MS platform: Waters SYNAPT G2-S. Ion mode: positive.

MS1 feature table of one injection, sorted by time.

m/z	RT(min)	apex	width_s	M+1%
264.998	5.10	6.4e2	15	-
188.128	5.10	5.7e2	7	-
104.071	5.10	5.3e2	5	-
363.096	5.10	5.1e2	11	-
513.897	5.10	4.7e2	7	-
293.063	5.10	4.0e2	9	-
368.898	5.10	4.0e2	9	-
284.330	5.10	4.0e2	15	-
144.102	5.11	2.1e3	6	13
241.155	5.11	1.9e3	10	23
228.146	5.11	1.3e3	5	-
674.868	5.11	1.1e3	6	-
325.139	5.11	1.0e3	12	-
248.149	5.11	8.9e2	10	-
163.978	5.11	8.0e2	10	-
365.902	5.11	6.5e2	14	-
337.089	5.11	5.9e2	21	-
350.928	5.11	5.4e2	9	-
124.087	5.11	5.2e2	6	-
652.886	5.11	5.0e2	10	-
489.918	5.11	4.9e2	6	-
227.128	5.11	4.6e2	15	-
779.140	5.11	4.6e2	9	-
245.150	5.11	4.2e2	16	-
130.086	5.14	2.2e3	10	10
108.011	5.14	1.6e3	17	-
213.098	5.14	1.5e3	5	-
539.020	5.14	1.1e3	8	-
451.962	5.14	7.5e2	8	-
288.991	5.14	6.6e2	9	-
162.055	5.14	5.8e2	10	-
758.219	5.16	4.8e2	15	41
827.005	5.16	4.2e2	6	-
414.005	5.18	1.1e3	9	-
226.144	5.18	5.7e2	14	-
127.039	5.18	5.4e2	15	-
227.043	5.18	5.3e2	8	-
431.096	5.19	7.1e2	11	-
705.381	5.19	6.0e2	11	-
469.052	5.19	5.4e2	9	-
255.065	5.21	9.1e2	6	-
130.050	5.21	5.4e2	13	-
204.135	5.21	5.4e2	8	-
456.162	5.21	5.2e2	11	-
253.131	5.21	5.1e2	6	-
166.072	5.21	4.2e2	11	-
165.128	5.21	4.0e2	4	-
442.204	5.23	1.0e3	5	-
141.066	5.23	5.2e2	13	-
153.041	5.23	4.1e2	6	-
304.300	5.24	1.7e3	5	24
165.054	5.24	1.0e3	4	-
332.956	5.24	9.3e2	3	-
458.471	5.24	7.7e2	6	-
311.160	5.24	6.2e2	5	-
240.268	5.24	6.1e2	7	-
285.156	5.24	5.5e2	4	-
212.103	5.24	5.5e2	13	-
239.101	5.24	5.5e2	3	-
241.118	5.24	4.7e2	4	-
148.003	5.24	4.4e2	13	-
211.069	5.26	1.7e3	5	14
349.966	5.26	1.5e3	3	-
306.986	5.26	1.3e3	4	-
328.967	5.26	9.6e2	3	-
514.534	5.26	8.3e2	5	-
513.970	5.26	7.3e2	4	-
249.025	5.26	7.3e2	4	-
190.024	5.26	6.5e2	4	-
354.029	5.26	5.1e2	3	-
136.940	5.26	4.6e2	5	-
254.110	5.26	4.3e2	5	-
334.339	5.26	3.9e2	5	-
120.966	5.28	1.9e3	6	-
218.087	5.28	6.1e2	8	-
276.093	5.28	5.1e2	6	-
300.946	5.28	4.7e2	4	-
219.035	5.28	4.7e2	6	-
262.981	5.28	4.6e2	8	-
464.950	5.28	4.5e2	4	-
595.973	5.30	1.6e3	13	23
759.978	5.30	1.2e3	12	-
366.975	5.30	1.0e3	6	-
344.984	5.30	8.6e2	8	-
643.065	5.30	8.0e2	10	-
315.053	5.30	5.1e2	6	-
561.060	5.30	4.9e2	9	-
745.002	5.30	4.7e2	5	-
814.002	5.31	8.9e2	8	53
818.971	5.31	6.2e2	12	-
800.983	5.31	6.0e2	12	49
830.992	5.31	5.2e2	10	42
654.961	5.31	4.3e2	14	-
677.975	5.33	1.3e3	12	-
226.045	5.33	1.3e3	7	-
636.972	5.33	9.9e2	8	39
841.982	5.33	9.7e2	12	-
718.975	5.33	7.7e2	11	56
789.993	5.33	6.6e2	10	-
736.964	5.33	4.5e2	13	-
500.990	5.33	4.4e2	11	-
494.036	5.33	4.2e2	4	-
672.994	5.33	4.2e2	5	-
761.517	5.35	8.8e2	7	-
736.974	5.35	5.5e2	8	-
836.544	5.35	5.1e2	5	-
795.541	5.35	4.8e2	5	-
785.978	5.35	4.4e2	6	-
420.058	5.35	4.3e2	5	-
802.518	5.36	2.2e3	8	28
720.014	5.36	1.2e3	7	-
256.052	5.36	8.4e2	6	-
829.001	5.38	6.0e2	12	-
720.506	5.38	4.1e2	5	-
835.013	5.41	1.6e3	6	-
793.512	5.41	1.6e3	6	53
126.022	5.41	1.3e3	5	-
810.003	5.41	1.3e3	11	-
160.035	5.41	1.2e3	6	-
752.510	5.41	9.8e2	5	-
324.040	5.41	9.0e2	5	-
570.048	5.41	8.7e2	5	-
669.471	5.41	4.7e2	10	-
718.162	5.43	1.5e3	6	-
636.158	5.43	1.4e3	6	-
614.176	5.43	1.3e3	6	-
554.156	5.43	1.2e3	8	-
835.020	5.43	1.2e3	7	58
800.165	5.43	1.1e3	5	-
309.057	5.43	8.9e2	3	-
203.053	5.43	8.7e2	9	-
349.965	5.43	8.2e2	5	-
685.962	5.43	6.9e2	4	-
767.969	5.43	6.0e2	7	-
595.043	5.43	5.1e2	7	-
472.153	5.44	2.0e3	6	-
532.173	5.44	2.0e3	4	-
185.030	5.44	1.6e3	9	-
270.108	5.44	1.2e3	4	-
772.993	5.44	8.4e2	5	-
731.993	5.44	8.2e2	11	-
813.993	5.44	7.2e2	7	-
690.994	5.44	6.6e2	12	-
349.037	5.44	6.5e2	9	-
696.180	5.44	6.0e2	5	-
687.043	5.44	5.9e2	4	-
554.971	5.44	4.7e2	10	-
195.024	5.46	2.1e3	4	-
538.968	5.46	2.0e3	5	-
226.144	5.46	1.9e3	4	-
177.013	5.46	9.8e2	6	-
456.966	5.46	9.4e2	6	-
119.008	5.46	8.9e2	4	-
397.058	5.46	8.9e2	4	-
463.014	5.46	8.7e2	4	-
545.017	5.46	8.7e2	3	-
374.962	5.46	8.5e2	14	-
769.046	5.46	5.9e2	7	-
317.109	5.46	5.8e2	5	-
666.031	5.46	5.3e2	5	-
202.056	5.46	5.2e2	4	-
502.024	5.46	4.8e2	5	-
591.001	5.46	4.4e2	12	-
248.149	5.48	1.3e3	5	-
263.074	5.48	8.8e2	9	-
776.998	5.48	8.8e2	6	69
370.051	5.48	6.9e2	4	-
134.097	5.48	6.1e2	6	-
144.928	5.48	6.0e2	7	-
466.144	5.48	5.5e2	4	-
718.947	5.48	4.7e2	3	-
289.112	5.48	4.4e2	7	-
355.123	5.48	4.4e2	6	-
315.055	5.48	4.2e2	7	-
205.057	5.48	4.2e2	6	-
406.057	5.48	4.0e2	5	-
467.162	5.50	1.8e3	4	-
242.052	5.50	1.8e3	7	-
174.014	5.50	1.5e3	6	-
248.098	5.50	1.1e3	8	-
218.051	5.50	9.6e2	8	-
277.999	5.50	8.0e2	6	-
338.020	5.50	7.3e2	6	-
481.154	5.50	7.3e2	5	-
195.996	5.50	7.1e2	5	-
299.071	5.50	5.9e2	5	-
262.995	5.50	5.5e2	6	-
136.941	5.50	5.1e2	9	-
300.946	5.50	4.6e2	7	-
308.934	5.50	4.4e2	5	-
331.039	5.50	4.4e2	9	-
434.147	5.50	4.0e2	10	-
219.035	5.51	2.0e3	12	-
141.066	5.51	1.2e3	6	-
144.048	5.51	8.8e2	11	-
331.124	5.51	8.6e2	8	-
274.027	5.51	8.3e2	5	-
158.019	5.51	8.3e2	9	-
344.999	5.51	7.4e2	5	-
220.069	5.51	7.1e2	11	-
433.143	5.51	6.9e2	7	-
263.137	5.51	6.7e2	15	-
116.992	5.51	6.2e2	6	-
162.014	5.51	5.9e2	7	-
356.030	5.51	5.8e2	7	-
383.040	5.51	5.1e2	7	-
249.084	5.51	4.6e2	9	-
252.027	5.51	4.4e2	5	-
262.991	5.51	4.1e2	8	-
192.025	5.53	2.2e3	5	-
180.991	5.53	1.4e3	6	-
207.999	5.53	6.0e2	6	-
758.217	5.53	4.3e2	6	-
223.056	5.53	4.1e2	10	-
235.009	5.55	8.7e2	9	-
233.063	5.55	8.2e2	4	-
309.143	5.55	6.1e2	7	-
325.138	5.55	6.1e2	11	-
347.129	5.55	6.0e2	4	-
369.104	5.55	4.7e2	8	-
258.025	5.55	4.6e2	9	-
332.077	5.55	4.4e2	9	-
449.119	5.55	4.0e2	7	-
174.088	5.56	1.0e3	15	-
209.117	5.56	7.2e2	10	-
305.303	5.56	6.6e2	26	-
781.149	5.56	5.6e2	10	-
182.058	5.56	4.7e2	7	-
292.083	5.56	4.4e2	5	-
258.132	5.56	4.3e2	11	-
226.116	5.58	1.7e3	9	-
251.137	5.58	1.3e3	10	25
190.045	5.58	6.4e2	8	-
267.110	5.58	5.5e2	13	-
333.019	5.58	5.4e2	12	-
114.055	5.58	5.2e2	21	-
208.106	5.58	4.4e2	4	-
242.090	5.60	8.3e2	7	-
166.084	5.60	5.9e2	11	-
453.077	5.60	5.6e2	5	-
379.120	5.60	4.0e2	6	-
255.065	5.62	1.9e3	5	-
431.097	5.62	1.4e3	7	23
779.149	5.62	7.2e2	11	58
303.191	5.62	6.8e2	7	-
158.129	5.62	5.7e2	8	-
266.175	5.62	5.1e2	7	-
411.162	5.63	2.2e3	12	23
427.136	5.63	1.3e3	7	22
227.128	5.63	1.1e3	4	-
337.089	5.63	8.9e2	8	-
780.147	5.63	6.0e2	12	-
515.536	5.63	4.6e2	12	-
705.135	5.63	4.5e2	11	64
293.063	5.65	1.5e3	7	18
311.037	5.65	1.1e3	10	-
176.128	5.65	5.6e2	7	-
262.078	5.65	5.0e2	6	-
348.992	5.65	4.1e2	17	-
111.056	5.68	1.2e3	7	-
378.983	5.68	1.0e3	4	-
164.995	5.68	6.9e2	6	-
236.149	5.68	6.5e2	6	-
132.045	5.68	6.1e2	6	-
307.137	5.68	4.8e2	12	-
199.022	5.68	4.4e2	8	-
323.112	5.68	3.9e2	12	-
341.027	5.70	2.0e3	6	-
240.096	5.70	1.5e3	11	22
186.088	5.70	1.5e3	6	-
157.061	5.70	1.3e3	9	-
201.074	5.70	1.2e3	7	-
348.069	5.70	5.3e2	8	-
141.066	5.71	1.5e3	6	-
216.032	5.71	1.1e3	6	-
262.038	5.71	9.1e2	7	-
136.075	5.71	7.5e2	4	-
333.143	5.71	5.8e2	5	-
349.117	5.71	4.1e2	4	-
187.046	5.73	8.0e2	11	-
183.075	5.73	5.0e2	9	-
114.091	5.73	4.7e2	14	-
227.103	5.73	4.3e2	22	-
146.118	5.75	8.1e2	6	-
355.262	5.75	6.8e2	6	-
268.299	5.75	5.6e2	27	-
163.061	5.75	4.0e2	16	-
203.019	5.75	4.0e2	9	-
705.381	5.76	1.6e3	6	35
132.102	5.76	1.3e3	8	-
254.111	5.76	8.2e2	6	-
760.216	5.76	6.3e2	35	-
294.182	5.76	6.3e2	6	-
221.128	5.78	1.2e3	7	-
515.541	5.78	4.3e2	21	-
317.120	5.78	4.2e2	6	-
293.122	5.80	2.0e3	10	-
309.096	5.80	1.8e3	9	15
146.082	5.80	1.0e3	8	-
277.154	5.80	9.1e2	6	-
269.112	5.80	7.2e2	7	-
177.024	5.80	4.7e2	20	-
128.070	5.80	3.9e2	9	-
304.165	5.82	2.0e3	10	20
100.076	5.82	8.1e2	8	-
186.107	5.82	7.4e2	8	-
227.139	5.82	5.1e2	19	-
187.107	5.82	4.5e2	6	-
273.144	5.82	4.0e2	7	-
261.124	5.83	1.3e3	13	-
229.129	5.83	1.1e3	10	-
249.025	5.83	9.3e2	5	-
233.051	5.83	8.7e2	6	-
166.097	5.83	8.4e2	7	-
227.043	5.83	7.6e2	5	-
253.129	5.83	6.4e2	12	-
832.240	5.83	6.3e2	27	-
230.096	5.83	5.8e2	5	-
250.111	5.83	5.7e2	5	-
194.042	5.83	5.5e2	5	-
267.136	5.83	4.7e2	9	-
116.070	5.83	4.5e2	13	-
279.170	5.85	8.1e2	12	-
343.064	5.85	7.9e2	13	-
145.088	5.85	7.3e2	6	-
290.126	5.85	5.4e2	8	-
264.999	5.85	5.2e2	5	-
331.078	5.85	3.9e2	8	-
152.081	5.87	1.3e3	6	-
834.240	5.87	4.2e2	29	-
110.071	5.88	2.2e3	5	-
156.077	5.88	9.5e2	8	-
180.077	5.88	7.5e2	5	-
195.113	5.88	5.2e2	10	-
269.116	5.88	4.8e2	10	-
220.069	5.88	4.4e2	6	-
290.123	5.90	8.4e2	28	20
161.110	5.90	6.8e2	17	-
118.087	5.90	4.2e2	15	-
271.061	5.90	4.0e2	11	-
181.038	5.92	1.1e3	8	-
240.054	5.92	7.1e2	10	-
381.174	5.92	5.3e2	12	-
214.119	5.95	5.5e2	9	-
290.150	5.95	5.2e2	16	-
134.097	5.95	5.1e2	11	-
140.082	5.95	4.8e2	11	-
153.041	5.96	1.4e3	5	-
239.139	5.96	1.0e3	11	-
303.112	5.96	9.5e2	7	-
209.129	5.96	9.3e2	15	-
307.065	5.96	6.4e2	7	-
252.160	5.96	4.5e2	11	-
136.014	5.96	4.3e2	5	-
125.071	5.96	4.2e2	16	-
238.075	5.98	1.1e3	5	20
514.534	5.98	1.1e3	72	-
413.122	5.98	9.1e2	4	-
200.102	5.98	8.3e2	8	-
282.181	5.98	7.4e2	10	-
305.111	5.98	7.4e2	7	-
185.092	5.98	6.0e2	3	-
192.068	5.98	5.3e2	6	-
196.097	5.98	5.0e2	18	-
147.092	5.98	5.0e2	18	-
120.011	5.98	4.8e2	7	-
104.071	5.98	4.8e2	10	-
459.474	5.98	4.8e2	37	-
397.147	5.98	4.5e2	13	-
158.118	5.98	4.3e2	11	-
283.140	6.00	1.9e3	21	-
127.050	6.00	5.5e2	6	-
252.157	6.00	5.3e2	8	-
242.114	6.00	4.5e2	8	-
833.233	6.00	4.5e2	15	-
201.984	6.00	4.4e2	4	-
761.223	6.00	4.1e2	11	-
211.108	6.00	4.1e2	6	-
325.089	6.02	8.9e2	10	-
224.092	6.02	7.5e2	10	-
376.041	6.02	7.0e2	5	-
360.069	6.02	7.0e2	6	-
833.243	6.02	6.0e2	14	-
334.175	6.02	5.8e2	15	-
269.123	6.02	5.8e2	9	-
184.037	6.02	5.3e2	4	-
323.111	6.02	4.7e2	4	-
155.043	6.02	4.3e2	27	-
760.228	6.02	4.3e2	12	-
280.163	6.03	8.2e2	11	-
245.149	6.03	8.2e2	12	-
159.077	6.03	7.2e2	6	-
173.092	6.03	6.5e2	25	-
335.095	6.03	5.1e2	16	-
262.128	6.03	4.5e2	22	-
461.259	6.03	4.4e2	9	-
269.126	6.03	4.3e2	10	-
240.095	6.05	2.0e3	6	-
256.069	6.05	1.1e3	6	-
263.137	6.05	4.5e2	14	-
